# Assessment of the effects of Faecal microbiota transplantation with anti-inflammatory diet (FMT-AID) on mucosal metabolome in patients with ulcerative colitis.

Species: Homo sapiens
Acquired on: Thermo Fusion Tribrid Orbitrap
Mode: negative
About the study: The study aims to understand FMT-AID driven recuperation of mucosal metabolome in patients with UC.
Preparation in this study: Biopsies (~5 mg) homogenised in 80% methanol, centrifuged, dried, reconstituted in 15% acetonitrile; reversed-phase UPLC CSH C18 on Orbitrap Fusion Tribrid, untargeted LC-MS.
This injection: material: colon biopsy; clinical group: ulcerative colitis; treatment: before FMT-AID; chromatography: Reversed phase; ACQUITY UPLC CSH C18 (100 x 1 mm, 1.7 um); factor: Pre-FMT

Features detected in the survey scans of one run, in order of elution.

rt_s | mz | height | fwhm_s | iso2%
531 | 387.2391 | 2.4e4 | 9 | -
531 | 223.0960 | 2.3e4 | 11 | -
531 | 257.1661 | 2.0e4 | 12 | -
531 | 528.7675 | 1.2e4 | 7 | -
531 | 300.9023 | 1.2e4 | 46 | -
531 | 259.1553 | 1.1e4 | 21 | -
531 | 315.1276 | 1.1e4 | 48 | -
531 | 237.0770 | 9.6e3 | 11 | -
531 | 91.0551 | 8.7e3 | 25 | -
531 | 200.9864 | 8.0e3 | 103 | -
531 | 89.0152 | 6.9e3 | 16 | -
532 | 260.9165 | 4.1e4 | 52 | -
532 | 171.0121 | 4.0e4 | 87 | -
532 | 213.1133 | 2.8e4 | 20 | -
532 | 231.0516 | 2.6e4 | 89 | -
532 | 215.9218 | 1.4e4 | 48 | -
532 | 429.2129 | 1.2e4 | 9 | -
532 | 445.1142 | 1.2e4 | 7 | -
532 | 68.9956 | 1.2e4 | 52 | -
532 | 343.1764 | 1.2e4 | 12 | -
532 | 259.9339 | 9.9e3 | 44 | -
532 | 374.9066 | 8.7e3 | 37 | -
532 | 208.9215 | 6.6e3 | 14 | -
532 | 436.8772 | 6.2e3 | 14 | -
534 | 294.9860 | 1.0e5 | 12 | -
534 | 248.9804 | 8.7e4 | 12 | -
534 | 328.9039 | 2.9e4 | 52 | -
534 | 326.9035 | 2.0e4 | 50 | -
534 | 429.1954 | 1.5e4 | 50 | -
534 | 409.2234 | 1.5e4 | 11 | -
534 | 90.9957 | 1.4e4 | 46 | -
534 | 112.9877 | 1.4e4 | 36 | -
534 | 368.1620 | 1.2e4 | 50 | -
534 | 232.9928 | 9.6e3 | 43 | -
534 | 115.9229 | 8.4e3 | 27 | -
534 | 89.0258 | 8.3e3 | 11 | -
536 | 223.0977 | 6.6e4 | 9 | -
536 | 437.2182 | 5.0e4 | 7 | -
536 | 421.1870 | 4.2e4 | 7 | -
536 | 91.0127 | 4.0e4 | 12 | -
